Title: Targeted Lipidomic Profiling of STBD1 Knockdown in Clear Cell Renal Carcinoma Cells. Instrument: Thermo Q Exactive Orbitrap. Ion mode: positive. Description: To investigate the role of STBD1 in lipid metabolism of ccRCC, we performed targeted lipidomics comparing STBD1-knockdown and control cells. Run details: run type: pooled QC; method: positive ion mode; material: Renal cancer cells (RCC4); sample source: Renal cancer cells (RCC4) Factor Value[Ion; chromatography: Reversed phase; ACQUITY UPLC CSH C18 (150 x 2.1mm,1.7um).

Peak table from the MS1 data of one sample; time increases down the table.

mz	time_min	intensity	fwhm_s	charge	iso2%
541.567	6.89	3.2e5	7	1	-
778.539	6.89	1.7e5	31	1	-
431.352	6.89	3.9e4	8	-	-
387.289	6.92	7.7e4	16	1	-
926.576	6.92	6.2e4	8	1	18
909.550	6.92	5.3e4	8	1	-
644.488	6.92	4.8e4	11	1	-
469.329	6.92	4.0e4	8	-	-
804.610	6.92	4.0e4	13	1	-
578.512	6.95	4.9e5	6	1	7
649.519	6.95	1.3e5	8	1	-
572.525	6.95	5.9e4	10	-	-
931.530	6.95	4.4e4	8	1	-
953.513	6.95	4.1e4	8	-	-
1358.818	6.98	1.5e5	6	1	-
1380.800	6.98	9.3e4	6	-	-
549.488	6.98	8.4e4	11	1	-
304.300	6.98	6.2e4	6	-	-
689.496	6.98	3.8e4	13	-	-
700.489	7.00	4.9e5	9	1	-
368.352	7.00	1.4e5	6	-	-
640.515	7.00	1.3e5	8	1	-
750.564	7.00	7.6e4	11	1	-
337.273	7.00	6.9e4	24	-	-
449.114	7.00	5.8e4	8	-	-
758.448	7.00	4.5e4	9	-	-
497.541	7.00	4.1e4	6	-	-
429.089	7.03	2.9e5	9	1	23
768.477	7.03	1.3e5	8	-	-
791.529	7.03	9.9e4	8	-	-
567.582	7.03	7.6e4	6	-	-
716.463	7.03	6.5e4	9	1	-
466.535	7.03	5.9e4	8	-	-
466.142	7.03	4.3e4	9	-	-
809.516	7.03	3.7e4	13	-	-
504.439	7.05	8.0e5	8	1	11
723.541	7.05	6.2e5	10	1	11
640.195	7.05	4.0e5	6	1	39
670.242	7.05	2.7e5	6	1	33
482.457	7.05	1.6e5	8	-	-
1155.737	7.05	1.5e5	8	1	-
854.569	7.05	1.1e5	10	1	-
860.609	7.05	8.8e4	6	1	-
623.168	7.05	6.5e4	6	-	-
882.591	7.05	6.3e4	8	-	-
383.101	7.05	5.5e4	6	-	-
739.515	7.05	4.8e4	6	1	-
766.537	7.05	4.4e4	26	1	-
297.082	7.05	3.9e4	6	-	-
464.446	7.08	4.3e5	8	1	15
804.554	7.08	2.3e5	19	1	-
1177.720	7.08	9.3e4	6	1	-
540.535	7.08	7.2e4	10	1	-
826.537	7.08	4.7e4	18	1	-
1199.700	7.08	4.6e4	6	1	-
599.504	7.11	3.3e5	6	1	-
876.559	7.11	1.3e5	8	1	-
881.515	7.11	1.2e5	6	1	-
859.534	7.11	1.0e5	5	-	-
903.497	7.11	6.6e4	6	-	-
1231.763	7.11	4.6e4	6	-	-
575.503	7.14	2.0e5	16	1	-
801.597	7.14	1.4e5	11	1	-
834.528	7.14	6.9e4	15	-	-
857.515	7.14	5.9e4	15	1	-
879.497	7.14	4.5e4	15	-	-
582.546	7.14	3.8e4	6	-	-
835.532	7.16	7.9e4	16	1	-
880.584	7.16	7.0e4	10	1	-
742.479	7.16	3.7e4	16	-	-
438.503	7.19	1.2e5	8	-	-
495.525	7.19	1.1e5	6	-	-
700.518	7.19	9.5e4	8	1	-
792.555	7.19	8.6e4	11	1	-
657.650	7.19	8.5e4	6	-	-
885.549	7.22	5.5e5	10	1	19
902.575	7.22	5.4e5	10	1	26
907.530	7.22	5.2e5	10	1	22
726.504	7.22	4.1e5	15	1	-
929.513	7.22	3.6e5	10	1	25
874.556	7.22	1.8e5	8	1	-
997.499	7.22	8.2e4	10	1	-
776.580	7.22	6.3e4	8	-	-
241.180	7.22	5.3e4	44	-	-
425.197	7.22	5.1e4	66	-	-
584.473	7.22	5.0e4	21	-	-
275.277	7.22	4.9e4	10	-	-
228.232	7.22	4.8e4	15	-	-
991.480	7.22	4.2e4	8	-	-
352.246	7.22	3.6e4	19	-	-
754.537	7.24	3.9e5	11	1	-
352.108	7.24	1.8e5	122	-	-
511.504	7.24	1.7e5	8	-	-
556.511	7.24	1.2e5	7	-	-
738.565	7.24	1.1e5	8	1	-
776.520	7.24	5.8e4	8	1	-
734.497	7.24	5.7e4	11	-	-
784.463	7.24	5.2e4	10	-	-
1065.488	7.24	5.0e4	8	-	-
229.143	7.24	4.9e4	29	-	-
